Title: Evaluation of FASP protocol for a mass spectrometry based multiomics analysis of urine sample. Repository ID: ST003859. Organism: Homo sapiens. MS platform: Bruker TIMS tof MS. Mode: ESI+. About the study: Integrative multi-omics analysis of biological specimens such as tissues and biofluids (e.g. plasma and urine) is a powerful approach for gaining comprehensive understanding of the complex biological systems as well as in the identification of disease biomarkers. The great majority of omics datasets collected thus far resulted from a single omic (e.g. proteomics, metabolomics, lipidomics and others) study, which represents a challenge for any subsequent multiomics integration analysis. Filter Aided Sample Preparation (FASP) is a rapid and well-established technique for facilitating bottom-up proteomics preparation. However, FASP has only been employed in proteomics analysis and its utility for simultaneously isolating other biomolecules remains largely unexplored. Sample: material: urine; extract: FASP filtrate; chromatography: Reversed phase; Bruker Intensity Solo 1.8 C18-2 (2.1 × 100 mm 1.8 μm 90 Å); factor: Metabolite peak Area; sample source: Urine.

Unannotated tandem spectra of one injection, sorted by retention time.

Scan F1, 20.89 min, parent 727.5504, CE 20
#1 46.064 = 100
#2 55.053 = 11
#3 137.128 = 11
#4 317.206 = 14
#5 340.190 = 19
#6 357.198 = 56
#7 359.213 = 43
#8 360.217 = 12
#9 361.232 = 16
#10 473.406 = 12
#11 591.485 = 24
#12 685.540 = 25
#13 725.544 = 57
#14 727.556 = 62

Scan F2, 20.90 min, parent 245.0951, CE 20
#1 51.030 = 16
#2 58.064 = 100
#3 83.980 = 16
#4 174.010 = 16
#5 189.116 = 16
#6 227.991 = 16
#7 242.017 = 16
#8 245.097 = 68

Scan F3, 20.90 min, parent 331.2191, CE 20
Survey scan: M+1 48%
#1 58.066 = 43
#2 69.067 = 34
#3 87.020 = 7
#4 90.111 = 7
#5 159.919 = 7
#6 195.203 = 7
#7 210.777 = 7
#8 228.822 = 7
#9 240.265 = 47
#10 241.271 = 25
#11 302.155 = 7
#12 331.218 = 100

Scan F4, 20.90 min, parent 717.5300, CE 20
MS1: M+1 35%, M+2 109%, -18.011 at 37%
#1 107.084 = 12
#2 161.130 = 10
#3 184.071 = 13
#4 333.201 = 18
#5 335.216 = 10
#6 347.177 = 22
#7 349.197 = 24
#8 349.228 = 21
#9 351.210 = 26
#10 352.212 = 18
#11 353.234 = 10
#12 538.417 = 10
#13 715.515 = 18
#14 717.532 = 100

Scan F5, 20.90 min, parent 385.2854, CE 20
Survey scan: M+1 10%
#1 40.011 = 6
#2 62.889 = 6
#3 87.117 = 6
#4 106.903 = 6
#5 117.956 = 6
#6 125.093 = 6
#7 173.923 = 6
#8 182.874 = 6
#9 185.789 = 6
#10 195.251 = 6
#11 196.831 = 6
#12 250.880 = 6
#13 303.300 = 33
#14 385.286 = 100

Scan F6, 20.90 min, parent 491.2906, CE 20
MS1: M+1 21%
#1 120.109 = 5
#2 143.900 = 5
#3 202.989 = 18
#4 290.698 = 5
#5 319.736 = 5
#6 354.824 = 5
#7 361.391 = 5
#8 377.018 = 23
#9 385.174 = 12
#10 415.038 = 21
#11 416.038 = 17
#12 429.436 = 5
#13 441.374 = 5
#14 491.290 = 100

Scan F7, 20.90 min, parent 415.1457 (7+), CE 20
#1 46.138 = 9
#2 52.491 = 58
#3 57.072 = 40
#4 58.078 = 51
#5 60.045 = 36
#6 142.937 = 59
#7 158.962 = 38
#8 211.962 = 41
#9 213.008 = 33
#10 325.011 = 28
#11 373.162 = 32
#12 413.314 = 44
#13 417.249 = 100
#14 1277.203 = 34

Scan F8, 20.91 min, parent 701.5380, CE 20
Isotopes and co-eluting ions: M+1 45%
#1 149.130 = 2
#2 161.127 = 4
#3 175.146 = 2
#4 184.070 = 2
#5 195.098 = 2
#6 243.211 = 2
#7 299.269 = 2
#8 317.202 = 4
#9 333.199 = 65
#10 334.203 = 10
#11 335.215 = 48
#12 336.219 = 8
#13 369.345 = 5
#14 701.537 = 100

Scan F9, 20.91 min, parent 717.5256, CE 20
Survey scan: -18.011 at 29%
#1 135.000 = 12
#2 147.114 = 19
#3 217.103 = 12
#4 333.197 = 26
#5 347.178 = 27
#6 349.194 = 68
#7 349.229 = 40
#8 351.208 = 28
#9 353.225 = 15
#10 369.346 = 14
#11 477.361 = 12
#12 715.520 = 19
#13 715.546 = 20
#14 717.530 = 100

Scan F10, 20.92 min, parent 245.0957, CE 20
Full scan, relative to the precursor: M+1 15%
#1 45.032 = 91
#2 57.070 = 61
#3 121.956 = 14
#4 245.095 = 100

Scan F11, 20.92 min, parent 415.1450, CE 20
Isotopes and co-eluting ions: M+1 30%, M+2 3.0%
#1 57.069 = 82
#2 60.986 = 57
#3 72.087 = 52
#4 74.020 = 9
#5 116.050 = 27
#6 135.002 = 43
#7 142.936 = 100
#8 144.937 = 17
#9 165.090 = 53
#10 171.083 = 9
#11 261.114 = 63
#12 302.139 = 22
#13 379.262 = 20
#14 388.169 = 20

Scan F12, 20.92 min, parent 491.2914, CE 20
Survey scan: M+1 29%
#1 44.956 = 4
#2 57.070 = 22
#3 159.139 = 21
#4 233.072 = 14
#5 262.129 = 20
#6 270.971 = 17
#7 355.123 = 9
#8 357.149 = 13
#9 424.387 = 13
#10 427.389 = 12
#11 433.212 = 16
#12 489.333 = 16
#13 489.358 = 13
#14 491.295 = 100

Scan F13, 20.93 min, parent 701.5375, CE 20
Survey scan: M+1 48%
#1 43.053 = 2
#2 50.929 = 1
#3 119.083 = 1
#4 207.214 = 2
#5 221.111 = 1
#6 317.204 = 3
#7 331.188 = 1
#8 333.199 = 54
#9 334.202 = 11
#10 335.214 = 51
#11 336.215 = 2
#12 348.086 = 1
#13 699.520 = 1
#14 701.536 = 100

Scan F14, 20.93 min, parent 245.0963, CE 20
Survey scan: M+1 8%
#1 40.962 = 70
#2 58.072 = 100
#3 71.086 = 68
#4 78.056 = 18
#5 245.095 = 40

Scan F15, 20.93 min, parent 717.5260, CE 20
#1 193.081 = 12
#2 263.119 = 11
#3 317.203 = 21
#4 333.199 = 19
#5 335.216 = 13
#6 347.176 = 15
#7 348.176 = 13
#8 349.194 = 49
#9 349.231 = 57
#10 350.233 = 16
#11 370.352 = 12
#12 715.514 = 14
#13 715.571 = 15
#14 717.527 = 100

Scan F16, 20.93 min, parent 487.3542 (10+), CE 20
#1 41.038 = 9
#2 43.054 = 15
#3 46.064 = 48
#4 121.064 = 8
#5 158.133 = 9
#6 159.141 = 12
#7 176.140 = 18
#8 332.786 = 11
#9 424.382 = 35
#10 425.395 = 16
#11 442.403 = 21
#12 487.354 = 100
#13 490.361 = 12
#14 490.384 = 8

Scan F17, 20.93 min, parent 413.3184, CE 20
#1 41.042 = 19
#2 57.069 = 17
#3 61.040 = 15
#4 114.039 = 3
#5 134.087 = 15
#6 142.937 = 47
#7 165.090 = 13
#8 216.904 = 3
#9 228.128 = 7
#10 363.665 = 3
#11 369.338 = 13
#12 377.715 = 3
#13 389.725 = 3
#14 413.318 = 100

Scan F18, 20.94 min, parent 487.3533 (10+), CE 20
#1 46.064 = 84
#2 79.052 = 13
#3 110.097 = 16
#4 142.062 = 12
#5 166.913 = 17
#6 176.942 = 14
#7 408.358 = 15
#8 424.389 = 37
#9 425.390 = 21
#10 442.402 = 30
#11 443.396 = 16
#12 448.344 = 12
#13 487.355 = 100
#14 489.334 = 11

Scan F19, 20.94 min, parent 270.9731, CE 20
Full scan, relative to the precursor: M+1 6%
#1 56.923 = 12
#2 87.102 = 12
#3 115.984 = 12
#4 117.107 = 12
#5 134.938 = 12
#6 137.091 = 21
#7 199.828 = 12
#8 254.240 = 100

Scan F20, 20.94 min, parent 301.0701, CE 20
#1 44.729 = 27
#2 61.019 = 27
#3 62.272 = 27
#4 78.290 = 27
#5 90.590 = 27
#6 95.510 = 27
#7 101.753 = 27
#8 115.173 = 27
#9 131.884 = 27
#10 141.740 = 27
#11 142.343 = 27
#12 145.007 = 27
#13 241.137 = 97
#14 301.072 = 100

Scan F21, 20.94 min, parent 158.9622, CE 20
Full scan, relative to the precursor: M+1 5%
#1 42.923 = 100
#2 47.641 = 100
#3 48.618 = 100
#4 49.668 = 100
#5 53.368 = 100
#6 57.658 = 100
#7 82.746 = 100
#8 91.199 = 100
#9 128.891 = 100
#10 136.461 = 100

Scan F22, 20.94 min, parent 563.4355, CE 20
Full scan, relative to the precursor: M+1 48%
#1 127.072 = 25
#2 163.099 = 24
#3 195.094 = 15
#4 214.054 = 14
#5 226.946 = 19
#6 360.141 = 17
#7 391.275 = 16
#8 425.287 = 13
#9 430.915 = 15
#10 460.393 = 9
#11 465.200 = 12
#12 561.387 = 22
#13 561.495 = 14
#14 563.435 = 100

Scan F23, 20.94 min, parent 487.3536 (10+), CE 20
#1 41.037 = 15
#2 46.064 = 98
#3 55.061 = 20
#4 57.069 = 18
#5 75.025 = 14
#6 110.095 = 20
#7 121.100 = 13
#8 176.143 = 23
#9 266.282 = 15
#10 311.291 = 14
#11 424.390 = 39
#12 425.394 = 36
#13 443.406 = 13
#14 487.354 = 100

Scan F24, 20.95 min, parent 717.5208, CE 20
#1 167.065 = 24
#2 283.011 = 24
#3 287.262 = 23
#4 334.204 = 37
#5 335.158 = 20
#6 347.178 = 100
#7 349.195 = 55
#8 349.229 = 42
#9 350.229 = 22
#10 351.204 = 20
#11 353.225 = 26
#12 589.443 = 24
#13 715.516 = 53
#14 715.574 = 24

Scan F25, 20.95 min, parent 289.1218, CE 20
#1 70.907 = 5
#2 203.991 = 19
#3 235.093 = 20
#4 247.176 = 19
#5 256.835 = 5
#6 268.902 = 5
#7 289.122 = 100

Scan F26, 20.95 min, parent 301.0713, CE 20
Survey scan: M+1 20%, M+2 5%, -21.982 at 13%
#1 96.991 = 29
#2 155.020 = 29
#3 235.046 = 29
#4 241.157 = 29
#5 256.260 = 100

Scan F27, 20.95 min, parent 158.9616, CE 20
#1 53.039 = 100
#2 55.980 = 19
#3 58.966 = 19
#4 129.840 = 19

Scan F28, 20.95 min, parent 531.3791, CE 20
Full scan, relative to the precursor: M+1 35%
#1 60.042 = 11
#2 78.031 = 2
#3 149.170 = 2
#4 209.924 = 2
#5 219.262 = 2
#6 222.857 = 8
#7 286.216 = 11
#8 365.291 = 7
#9 464.381 = 24
#10 465.359 = 8
#11 465.391 = 14
#12 465.903 = 10
#13 529.403 = 10
#14 531.381 = 100

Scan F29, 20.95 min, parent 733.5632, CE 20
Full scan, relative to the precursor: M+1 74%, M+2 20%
#1 72.079 = 5
#2 143.117 = 5
#3 175.148 = 5
#4 184.070 = 7
#5 185.076 = 5
#6 186.072 = 5
#7 240.057 = 4
#8 291.154 = 5
#9 349.227 = 5
#10 365.226 = 78
#11 366.228 = 11
#12 367.200 = 4
#13 731.410 = 5
#14 733.564 = 100

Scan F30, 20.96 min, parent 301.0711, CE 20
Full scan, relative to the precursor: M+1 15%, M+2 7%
#1 62.012 = 13
#2 62.981 = 27
#3 108.031 = 13
#4 119.905 = 13
#5 166.105 = 13
#6 186.149 = 13
#7 211.892 = 13
#8 243.156 = 57
#9 274.207 = 13
#10 275.160 = 13
#11 280.110 = 13
#12 281.031 = 13
#13 301.072 = 100

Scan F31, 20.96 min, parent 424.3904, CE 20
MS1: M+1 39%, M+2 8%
#1 43.053 = 19
#2 76.020 = 16
#3 110.102 = 16
#4 193.131 = 3
#5 197.971 = 15
#6 218.913 = 3
#7 254.237 = 3
#8 265.076 = 3
#9 333.919 = 3
#10 340.306 = 9
#11 341.200 = 12
#12 347.353 = 7
#13 407.180 = 12
#14 424.392 = 100

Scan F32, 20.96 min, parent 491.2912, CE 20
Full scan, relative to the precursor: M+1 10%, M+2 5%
#1 46.064 = 33
#2 51.954 = 5
#3 90.994 = 5
#4 148.922 = 22
#5 227.951 = 20
#6 316.009 = 22
#7 357.141 = 20
#8 385.171 = 22
#9 397.255 = 19
#10 425.128 = 15
#11 426.400 = 17
#12 489.362 = 17
#13 489.424 = 16
#14 491.295 = 100

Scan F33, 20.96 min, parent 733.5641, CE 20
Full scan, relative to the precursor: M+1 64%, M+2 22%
#1 175.071 = 7
#2 184.070 = 17
#3 195.098 = 10
#4 333.201 = 10
#5 365.225 = 88
#6 366.225 = 24
#7 401.933 = 7
#8 430.909 = 8
#9 463.211 = 7
#10 673.868 = 7
#11 731.504 = 9
#12 731.546 = 8
#13 731.572 = 11
#14 733.562 = 100

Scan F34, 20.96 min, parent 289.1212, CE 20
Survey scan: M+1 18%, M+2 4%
#1 52.999 = 45
#2 89.894 = 8
#3 92.866 = 8
#4 177.138 = 8
#5 252.955 = 8
#6 273.143 = 8
#7 289.123 = 100

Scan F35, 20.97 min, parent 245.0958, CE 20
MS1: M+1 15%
#1 43.058 = 82
#2 64.897 = 18
#3 113.029 = 18
#4 133.915 = 18
#5 184.201 = 100
#6 237.263 = 18
#7 245.098 = 98

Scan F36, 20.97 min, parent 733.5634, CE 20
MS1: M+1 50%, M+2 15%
#1 155.141 = 5
#2 195.100 = 11
#3 239.233 = 5
#4 365.224 = 100
#5 366.228 = 23
#6 367.942 = 4
#7 473.977 = 8
#8 475.937 = 5
#9 565.260 = 5
#10 637.469 = 5
#11 708.400 = 5
#12 731.532 = 6
#13 731.556 = 6
#14 733.565 = 71

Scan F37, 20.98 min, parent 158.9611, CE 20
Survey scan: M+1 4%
#1 90.718 = 100

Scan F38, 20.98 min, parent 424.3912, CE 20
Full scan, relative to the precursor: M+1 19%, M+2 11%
#1 43.064 = 21
#2 45.017 = 25
#3 57.076 = 17
#4 85.924 = 4
#5 87.047 = 4
#6 117.840 = 4
#7 141.161 = 4
#8 275.137 = 14
#9 329.243 = 15
#10 342.108 = 7
#11 344.126 = 10
#12 357.146 = 7
#13 357.199 = 11
#14 424.392 = 100

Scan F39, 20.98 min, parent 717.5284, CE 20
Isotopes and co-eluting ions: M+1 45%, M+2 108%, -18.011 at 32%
#1 134.998 = 12
#2 333.199 = 40
#3 347.177 = 22
#4 349.192 = 38
#5 349.230 = 74
#6 350.198 = 19
#7 351.210 = 24
#8 353.222 = 18
#9 369.342 = 13
#10 544.356 = 12
#11 592.458 = 11
#12 687.522 = 17
#13 715.520 = 25
#14 717.531 = 100

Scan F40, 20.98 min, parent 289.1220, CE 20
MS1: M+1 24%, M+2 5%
#1 43.911 = 30
#2 61.908 = 30
#3 106.069 = 30
#4 124.083 = 30
#5 128.873 = 30
#6 203.776 = 30
#7 269.986 = 30
#8 289.119 = 100

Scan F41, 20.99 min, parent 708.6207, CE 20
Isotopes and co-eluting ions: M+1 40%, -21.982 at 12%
#1 46.064 = 100
#2 47.069 = 14
#3 191.064 = 13
#4 295.222 = 16
#5 338.239 = 16
#6 343.218 = 11
#7 369.348 = 32
#8 370.350 = 15
#9 371.152 = 12
#10 464.387 = 10
#11 671.271 = 10
#12 706.492 = 11
#13 706.565 = 38
#14 708.624 = 16

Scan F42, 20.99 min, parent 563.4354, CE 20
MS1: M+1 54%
#1 40.977 = 4
#2 46.064 = 27
#3 55.052 = 18
#4 69.058 = 5
#5 181.097 = 19
#6 195.095 = 12
#7 239.272 = 4
#8 256.092 = 4
#9 275.092 = 19
#10 279.283 = 8
#11 518.906 = 5
#12 546.481 = 15
#13 561.469 = 15
#14 563.435 = 100

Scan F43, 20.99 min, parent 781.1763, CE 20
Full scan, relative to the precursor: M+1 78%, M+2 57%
#1 60.044 = 39
#2 74.049 = 4
#3 146.980 = 9
#4 263.235 = 4
#5 371.154 = 6
#6 524.333 = 4
#7 577.520 = 4
#8 600.500 = 4
#9 645.542 = 4
#10 721.469 = 6
#11 725.519 = 4
#12 769.692 = 6
#13 779.521 = 8
#14 781.178 = 100

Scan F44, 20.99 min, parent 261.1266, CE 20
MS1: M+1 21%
#1 79.990 = 2
#2 110.049 = 2
#3 157.168 = 2
#4 261.126 = 100

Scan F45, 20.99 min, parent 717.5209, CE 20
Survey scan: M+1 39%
#1 277.134 = 27
#2 333.197 = 98
#3 333.215 = 18
#4 347.178 = 54
#5 347.211 = 20
#6 349.195 = 100
#7 349.231 = 67
#8 350.227 = 20
#9 351.209 = 59
#10 353.224 = 23
#11 399.909 = 19
#12 403.942 = 27
#13 459.276 = 26
#14 715.521 = 49

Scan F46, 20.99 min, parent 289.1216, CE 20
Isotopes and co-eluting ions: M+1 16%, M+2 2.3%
#1 88.895 = 5
#2 222.870 = 5
#3 262.875 = 5
#4 289.124 = 100

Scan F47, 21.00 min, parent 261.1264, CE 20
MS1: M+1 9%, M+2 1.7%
#1 72.087 = 30
#2 99.904 = 5
#3 154.966 = 22
#4 189.051 = 5
#5 191.892 = 5
#6 202.038 = 5
#7 205.124 = 5
#8 211.823 = 5
#9 231.842 = 5
#10 261.126 = 100

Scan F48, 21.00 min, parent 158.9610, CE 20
#1 47.849 = 100
#2 59.858 = 100
#3 59.933 = 100
#4 60.274 = 100
#5 65.102 = 100
#6 70.474 = 100
#7 86.783 = 100
#8 116.781 = 100
#9 128.898 = 100
#10 148.499 = 100

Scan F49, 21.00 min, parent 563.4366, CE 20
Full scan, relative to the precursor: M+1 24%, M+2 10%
#1 129.984 = 77
#2 147.114 = 81
#3 195.095 = 55
#4 195.119 = 36
#5 249.178 = 48
#6 262.251 = 51
#7 281.289 = 46
#8 294.937 = 100
#9 369.277 = 43
#10 396.222 = 49
#11 429.104 = 74
#12 429.293 = 71
#13 561.385 = 46
#14 563.431 = 90

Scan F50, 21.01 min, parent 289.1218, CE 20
#1 85.028 = 18
#2 113.051 = 6
#3 243.123 = 18
#4 289.120 = 100

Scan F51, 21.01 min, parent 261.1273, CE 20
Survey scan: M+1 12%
#1 46.048 = 2
#2 55.992 = 2
#3 57.939 = 2
#4 92.981 = 2
#5 96.135 = 2
#6 123.073 = 2
#7 136.164 = 2
#8 150.818 = 2
#9 159.208 = 2
#10 186.051 = 10
#11 261.127 = 100

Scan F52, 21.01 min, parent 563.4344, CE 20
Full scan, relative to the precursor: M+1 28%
#1 140.989 = 3
#2 171.029 = 3
#3 195.096 = 27
#4 196.095 = 3
#5 214.172 = 3
#6 269.764 = 3
#7 352.932 = 3
#8 380.785 = 3
#9 426.396 = 14
#10 499.369 = 7
#11 560.889 = 9
#12 561.374 = 13
#13 561.482 = 13
#14 563.436 = 100

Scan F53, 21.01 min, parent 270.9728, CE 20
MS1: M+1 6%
#1 81.069 = 94
#2 81.080 = 44
#3 88.017 = 100
#4 126.843 = 19
#5 131.917 = 19
#6 172.184 = 19
#7 182.177 = 19
#8 220.106 = 69
#9 245.115 = 90

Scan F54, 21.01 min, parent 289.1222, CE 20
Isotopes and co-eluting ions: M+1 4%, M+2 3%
#1 40.961 = 23
#2 53.939 = 5
#3 94.002 = 5
#4 138.825 = 5
#5 160.054 = 5
#6 197.125 = 5
#7 216.053 = 35
#8 250.086 = 8
#9 271.124 = 21
#10 289.120 = 100

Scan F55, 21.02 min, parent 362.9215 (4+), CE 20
#1 60.045 = 12
#2 76.539 = 9
#3 80.867 = 9
#4 87.495 = 9
#5 90.975 = 46
#6 92.092 = 9
#7 106.228 = 9
#8 149.324 = 9
#9 158.960 = 100
#10 178.232 = 9
#11 189.600 = 9
#12 196.772 = 9
#13 303.225 = 36
#14 361.235 = 55

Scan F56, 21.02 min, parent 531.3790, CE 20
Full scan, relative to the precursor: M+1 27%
#1 71.086 = 16
#2 164.916 = 10
#3 167.103 = 7
#4 209.938 = 2
#5 291.841 = 2
#6 377.437 = 2
#7 383.224 = 2
#8 389.285 = 2
#9 446.055 = 8
#10 464.384 = 15
#11 465.387 = 2
#12 466.939 = 4
#13 531.380 = 100

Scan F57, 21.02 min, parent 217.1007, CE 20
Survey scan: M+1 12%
#1 44.849 = 100
#2 87.149 = 100
#3 87.786 = 100
#4 90.147 = 100
#5 112.290 = 100
#6 117.804 = 100
#7 131.086 = 100
#8 164.273 = 100
#9 165.666 = 100
#10 180.636 = 100
#11 183.763 = 100

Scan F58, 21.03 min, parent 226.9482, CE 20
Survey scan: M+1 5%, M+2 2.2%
#1 60.081 = 34
#2 90.955 = 8
#3 90.976 = 100
#4 136.167 = 8
#5 143.944 = 8
#6 204.229 = 8

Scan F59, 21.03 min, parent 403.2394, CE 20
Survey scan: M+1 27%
#1 59.060 = 7
#2 173.894 = 2
#3 197.973 = 7
#4 207.019 = 2
#5 268.748 = 2
#6 306.061 = 9
#7 333.201 = 7
#8 342.807 = 2
#9 403.240 = 100

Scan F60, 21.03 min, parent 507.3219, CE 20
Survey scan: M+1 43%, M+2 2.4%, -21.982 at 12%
#1 40.960 = 23
#2 112.048 = 10
#3 126.136 = 3
#4 129.984 = 38
#5 142.057 = 16
#6 155.067 = 17
#7 156.073 = 22
#8 158.063 = 13
#9 180.024 = 3
#10 258.833 = 4
#11 371.157 = 8
#12 447.353 = 10
#13 490.476 = 10
#14 507.323 = 100

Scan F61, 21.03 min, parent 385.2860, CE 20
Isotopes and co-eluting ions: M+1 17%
#1 44.016 = 16
#2 70.907 = 4
#3 125.884 = 4
#4 183.115 = 14
#5 203.130 = 4
#6 220.031 = 4
#7 221.083 = 14
#8 221.895 = 4
#9 255.763 = 4
#10 264.267 = 21
#11 383.427 = 4
#12 385.285 = 100

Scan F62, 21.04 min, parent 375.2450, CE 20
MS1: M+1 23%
#1 70.064 = 1
#2 172.032 = 1
#3 194.943 = 1
#4 249.098 = 1
#5 291.771 = 1
#6 322.117 = 1
#7 331.188 = 1
#8 375.245 = 100

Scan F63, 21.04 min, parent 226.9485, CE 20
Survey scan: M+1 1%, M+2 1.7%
#1 41.001 = 14
#2 69.014 = 14
#3 90.976 = 100
#4 196.073 = 14
#5 217.761 = 14

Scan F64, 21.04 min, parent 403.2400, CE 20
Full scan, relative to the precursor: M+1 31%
#1 47.037 = 2
#2 88.075 = 11
#3 109.878 = 2
#4 116.052 = 10
#5 129.986 = 17
#6 155.863 = 2
#7 197.971 = 2
#8 215.924 = 2
#9 269.846 = 2
#10 279.263 = 2
#11 283.260 = 6
#12 318.834 = 2
#13 387.345 = 9
#14 403.240 = 100

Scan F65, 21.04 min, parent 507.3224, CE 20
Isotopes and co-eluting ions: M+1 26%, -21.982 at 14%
#1 43.950 = 5
#2 51.963 = 5
#3 62.981 = 21
#4 87.867 = 5
#5 91.956 = 5
#6 169.083 = 27
#7 222.122 = 19
#8 229.736 = 5
#9 237.985 = 18
#10 327.133 = 18
#11 352.211 = 25
#12 421.213 = 6
#13 447.251 = 28
#14 507.321 = 100

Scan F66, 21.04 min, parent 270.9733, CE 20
#1 45.031 = 78
#2 46.066 = 100
#3 61.058 = 22
#4 124.865 = 22
#5 204.094 = 22
#6 229.915 = 24

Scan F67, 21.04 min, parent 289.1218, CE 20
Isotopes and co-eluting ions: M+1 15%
#1 60.989 = 8
#2 75.975 = 8
#3 119.083 = 40
#4 135.040 = 22
#5 160.034 = 8
#6 253.756 = 8
#7 281.785 = 8
#8 289.122 = 100

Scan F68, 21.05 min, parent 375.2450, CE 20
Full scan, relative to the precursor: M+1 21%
#1 46.064 = 1
#2 57.070 = 1
#3 135.115 = 1
#4 282.310 = 1
#5 303.369 = 1
#6 311.172 = 1
#7 317.284 = 1
#8 375.245 = 100

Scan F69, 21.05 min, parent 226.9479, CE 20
#1 43.744 = 12
#2 50.451 = 12
#3 55.053 = 62
#4 59.690 = 12
#5 76.498 = 12
#6 79.485 = 12
#7 83.150 = 12
#8 86.645 = 12
#9 90.973 = 100
#10 135.900 = 12
#11 146.282 = 12
#12 146.891 = 12
#13 150.818 = 12
#14 225.136 = 14

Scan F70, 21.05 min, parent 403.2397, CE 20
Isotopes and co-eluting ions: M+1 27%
#1 43.952 = 2
#2 46.996 = 2
#3 51.024 = 2
#4 90.973 = 3
#5 108.103 = 2
#6 129.987 = 4
#7 132.102 = 7
#8 153.949 = 2
#9 185.036 = 2
#10 213.262 = 2
#11 245.024 = 2
#12 264.140 = 2
#13 284.265 = 5
#14 403.240 = 100

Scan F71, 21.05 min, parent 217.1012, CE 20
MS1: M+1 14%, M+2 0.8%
#1 43.053 = 92
#2 82.943 = 45
#3 87.882 = 14
#4 107.010 = 14
#5 140.899 = 14
#6 169.821 = 14
#7 217.102 = 100

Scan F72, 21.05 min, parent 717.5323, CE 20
#1 226.957 = 12
#2 347.179 = 32
#3 349.194 = 39
#4 349.230 = 21
#5 350.235 = 12
#6 351.212 = 43
#7 353.224 = 22
#8 369.349 = 11
#9 505.004 = 11
#10 580.428 = 11
#11 715.335 = 11
#12 715.514 = 56
#13 715.933 = 11
#14 717.529 = 100

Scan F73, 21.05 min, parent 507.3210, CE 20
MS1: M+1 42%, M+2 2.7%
#1 98.034 = 3
#2 171.054 = 3
#3 249.174 = 13
#4 282.297 = 3
#5 319.983 = 3
#6 327.881 = 3
#7 336.225 = 10
#8 368.187 = 3
#9 371.161 = 8
#10 383.957 = 3
#11 385.103 = 3
#12 413.101 = 3
#13 441.371 = 9
#14 507.323 = 100

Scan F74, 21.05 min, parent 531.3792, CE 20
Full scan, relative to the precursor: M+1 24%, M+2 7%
#1 136.054 = 9
#2 209.114 = 12
#3 225.008 = 13
#4 226.948 = 10
#5 288.153 = 10
#6 462.125 = 11
#7 464.375 = 22
#8 465.224 = 8
#9 465.375 = 11
#10 465.388 = 13
#11 473.333 = 7
#12 477.456 = 10
#13 511.283 = 9
#14 531.380 = 100

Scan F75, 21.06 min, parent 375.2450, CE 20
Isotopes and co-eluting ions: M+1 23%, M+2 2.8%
#1 43.054 = 1
#2 45.033 = 1
#3 68.023 = 1
#4 249.107 = 2
#5 332.170 = 1
#6 332.190 = 1
#7 375.245 = 100

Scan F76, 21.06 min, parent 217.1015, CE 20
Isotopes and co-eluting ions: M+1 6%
#1 45.034 = 100
#2 82.098 = 20
#3 83.032 = 20
#4 90.905 = 20
#5 141.969 = 20

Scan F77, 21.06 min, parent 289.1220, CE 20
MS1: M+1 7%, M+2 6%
#1 64.003 = 9
#2 88.895 = 8
#3 113.941 = 8
#4 196.783 = 8
#5 208.964 = 8
#6 228.122 = 18
#7 235.755 = 8
#8 289.124 = 100

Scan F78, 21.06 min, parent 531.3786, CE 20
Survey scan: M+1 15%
#1 49.968 = 4
#2 49.986 = 4
#3 123.978 = 4
#4 131.884 = 4
#5 211.878 = 4
#6 258.930 = 7
#7 270.975 = 8
#8 314.775 = 4
#9 316.194 = 13
#10 405.400 = 11
#11 434.146 = 17
#12 464.380 = 38
#13 465.387 = 11
#14 531.377 = 100

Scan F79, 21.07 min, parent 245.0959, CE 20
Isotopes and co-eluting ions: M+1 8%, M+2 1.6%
#1 86.094 = 69
#2 203.830 = 17
#3 208.034 = 17
#4 210.086 = 17
#5 218.109 = 100
#6 227.039 = 57
#7 234.270 = 17

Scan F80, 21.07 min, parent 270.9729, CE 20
#1 59.989 = 100
#2 71.082 = 91
#3 97.118 = 20
#4 112.867 = 20
#5 160.863 = 20
#6 187.046 = 20
#7 192.865 = 20
#8 208.233 = 20
#9 212.232 = 58
#10 249.130 = 20
#11 254.245 = 84

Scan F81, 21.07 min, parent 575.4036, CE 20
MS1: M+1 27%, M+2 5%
#1 129.987 = 30
#2 136.044 = 27
#3 139.034 = 26
#4 257.949 = 20
#5 261.126 = 24
#6 306.218 = 16
#7 340.193 = 28
#8 369.343 = 12
#9 424.392 = 25
#10 439.144 = 11
#11 510.178 = 17
#12 523.269 = 30
#13 573.503 = 11
#14 575.404 = 100

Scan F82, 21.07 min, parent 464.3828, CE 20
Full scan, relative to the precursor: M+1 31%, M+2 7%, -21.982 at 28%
#1 43.054 = 1
#2 47.060 = 1
#3 57.069 = 1
#4 127.033 = 1
#5 223.772 = 1
#6 310.806 = 1
#7 337.153 = 1
#8 455.021 = 1
#9 464.383 = 100

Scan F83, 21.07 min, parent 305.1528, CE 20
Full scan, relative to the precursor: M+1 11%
#1 40.936 = 3
#2 58.065 = 13
#3 62.980 = 11
#4 70.939 = 3
#5 85.998 = 12
#6 152.820 = 4
#7 159.901 = 3
#8 202.248 = 3
#9 305.154 = 100

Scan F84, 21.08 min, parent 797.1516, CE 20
#1 60.042 = 20
#2 102.090 = 19
#3 113.092 = 25
#4 184.070 = 44
#5 356.282 = 21
#6 359.215 = 22
#7 461.251 = 31
#8 501.318 = 18
#9 530.292 = 18
#10 725.541 = 27
#11 727.552 = 19
#12 771.879 = 21
#13 795.384 = 20
#14 797.155 = 100

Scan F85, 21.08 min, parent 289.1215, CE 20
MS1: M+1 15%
#1 58.925 = 10
#2 84.875 = 10
#3 162.834 = 10
#4 164.906 = 10
#5 214.909 = 10
#6 216.959 = 10
#7 257.939 = 10
#8 289.122 = 100

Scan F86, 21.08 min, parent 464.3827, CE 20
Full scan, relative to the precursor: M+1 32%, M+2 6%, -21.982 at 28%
#1 111.040 = 1
#2 228.746 = 1
#3 295.148 = 1
#4 357.146 = 1
#5 377.186 = 1
#6 430.932 = 1
#7 457.228 = 1
#8 464.383 = 100

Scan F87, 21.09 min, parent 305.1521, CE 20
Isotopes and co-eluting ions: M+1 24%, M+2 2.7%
#1 90.976 = 37
#2 111.067 = 8
#3 203.040 = 8
#4 213.175 = 8
#5 230.242 = 47
#6 242.741 = 8
#7 305.151 = 100

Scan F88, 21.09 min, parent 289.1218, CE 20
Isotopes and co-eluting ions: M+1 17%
#1 50.015 = 12
#2 96.892 = 12
#3 115.872 = 12
#4 120.837 = 12
#5 128.850 = 12
#6 151.127 = 12
#7 201.862 = 12
#8 289.121 = 100

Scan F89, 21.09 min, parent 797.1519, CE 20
#1 40.960 = 33
#2 226.948 = 100
#3 242.921 = 46
#4 309.870 = 24
#5 362.925 = 41
#6 415.812 = 21
#7 430.907 = 43
#8 512.937 = 29
#9 544.494 = 22
#10 612.559 = 20
#11 688.553 = 22
#12 727.551 = 41
#13 795.571 = 20
#14 797.146 = 53

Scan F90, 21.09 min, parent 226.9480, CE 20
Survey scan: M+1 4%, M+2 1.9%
#1 46.986 = 11
#2 90.975 = 100
#3 158.963 = 7
#4 161.966 = 7

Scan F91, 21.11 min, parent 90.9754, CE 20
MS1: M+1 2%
#1 51.040 = 100
#2 53.341 = 100
#3 60.362 = 100
#4 62.016 = 100
#5 72.644 = 100
